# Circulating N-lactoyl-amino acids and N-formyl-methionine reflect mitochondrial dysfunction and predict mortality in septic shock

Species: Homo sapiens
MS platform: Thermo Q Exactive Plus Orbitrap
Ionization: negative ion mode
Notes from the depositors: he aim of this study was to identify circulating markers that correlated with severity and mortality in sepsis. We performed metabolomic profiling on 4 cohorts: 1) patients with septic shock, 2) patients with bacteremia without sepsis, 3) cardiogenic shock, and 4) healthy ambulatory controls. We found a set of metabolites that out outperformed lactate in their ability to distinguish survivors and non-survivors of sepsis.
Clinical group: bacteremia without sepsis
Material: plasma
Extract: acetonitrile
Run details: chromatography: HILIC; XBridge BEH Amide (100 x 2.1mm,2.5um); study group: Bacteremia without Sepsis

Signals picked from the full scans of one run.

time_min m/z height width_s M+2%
4.54 153.019 6.5e4 5 -
4.54 249.079 5.2e4 6 -
4.54 211.082 5.1e4 10 -
4.54 332.076 4.8e4 6 -
4.54 141.011 3.8e4 21 -
4.54 243.124 3.2e4 8 -
4.56 142.051 4.9e5 8 -
4.56 116.973 3.7e5 21 -
4.56 260.024 3.3e5 10 -
4.56 206.002 3.1e5 6 -
4.56 199.059 2.7e5 12 -
4.56 146.966 1.9e5 11 -
4.56 285.062 1.9e5 8 -
4.56 230.047 1.6e5 7 -
4.56 250.982 1.2e5 15 -
4.56 239.093 1.1e5 6 -
4.56 118.970 1.1e5 22 -
4.56 208.000 1.0e5 7 -
4.56 188.036 1.0e5 8 -
4.56 175.991 1.0e5 5 -
4.56 138.017 1.0e5 7 -
4.56 233.021 7.3e4 6 -
4.56 187.109 6.2e4 16 -
4.56 614.107 5.8e4 9 -
4.56 220.083 5.4e4 12 -
4.56 215.104 5.0e4 11 -
4.56 215.129 4.2e4 7 -
4.56 236.953 4.1e4 20 -
4.56 150.056 3.9e4 12 -
4.56 398.105 3.6e4 11 -
4.56 176.036 3.4e4 6 -
4.56 176.057 3.0e4 10 -
4.56 198.090 3.0e4 7 -
4.58 77.021 6.9e5 7 -
4.58 258.075 5.5e5 6 31
4.58 194.046 2.9e5 11 -
4.58 102.020 2.3e5 11 -
4.58 156.053 1.6e5 13 -
4.58 282.006 1.3e5 10 -
4.58 262.080 8.0e4 5 -
4.58 365.120 6.0e4 6 -
4.58 201.989 5.7e4 5 -
4.58 252.979 5.4e4 15 -
4.58 145.014 5.1e4 7 -
4.58 319.077 4.1e4 6 -
4.58 173.026 3.9e4 5 -
4.58 322.009 2.9e4 5 -
4.60 280.979 3.5e4 15 -
4.60 191.108 3.1e4 18 -
4.62 126.020 6.8e5 10 -
4.62 302.661 1.8e5 7 -
4.62 100.041 1.7e5 10 -
4.62 82.030 1.3e5 11 -
4.62 74.962 1.1e5 24 -
4.62 369.134 9.9e4 10 -
4.62 211.002 8.7e4 6 -
4.62 222.098 8.1e4 8 -
4.62 127.051 7.8e4 6 -
4.62 303.669 7.5e4 7 -
4.62 259.013 6.3e4 6 -
4.62 211.098 4.3e4 12 -
4.62 310.108 4.0e4 6 -
4.62 199.072 3.9e4 14 -
4.62 207.018 3.5e4 11 -
4.62 269.034 3.2e4 7 -
4.62 263.013 2.9e4 12 -
4.64 99.007 3.3e5 18 -
4.64 157.025 2.4e5 5 -
4.64 113.036 1.8e5 7 -
4.64 328.107 1.6e5 5 -
4.64 181.010 1.6e5 16 -
4.64 100.986 7.6e4 14 -
4.64 246.981 6.8e4 8 -
4.64 156.965 5.5e4 19 -
4.64 113.061 5.2e4 11 -
4.64 76.959 5.2e4 25 -
4.64 173.082 5.1e4 21 -
4.64 132.030 4.1e4 14 -
4.64 132.997 4.1e4 7 -
4.64 222.937 4.1e4 17 -
4.64 197.082 3.8e4 5 -
4.64 365.136 3.3e4 6 -
4.66 266.580 6.1e5 12 -
4.66 326.125 3.0e5 8 -
4.66 199.084 2.8e5 6 -
4.66 332.145 2.3e5 7 -
4.66 244.585 2.2e5 13 -
4.66 152.048 1.9e5 6 -
4.66 556.148 1.8e5 12 -
4.66 102.056 1.6e5 8 -
4.66 173.057 1.5e5 11 -
4.66 94.981 1.3e5 74 -
4.66 217.119 1.1e5 6 -
4.66 145.062 1.0e5 6 -
4.66 159.078 7.8e4 7 -
4.66 198.114 7.2e4 6 -
4.66 154.045 7.1e4 5 -
4.66 178.072 5.9e4 6 -
4.66 651.246 5.7e4 6 -
4.66 197.056 5.3e4 12 -
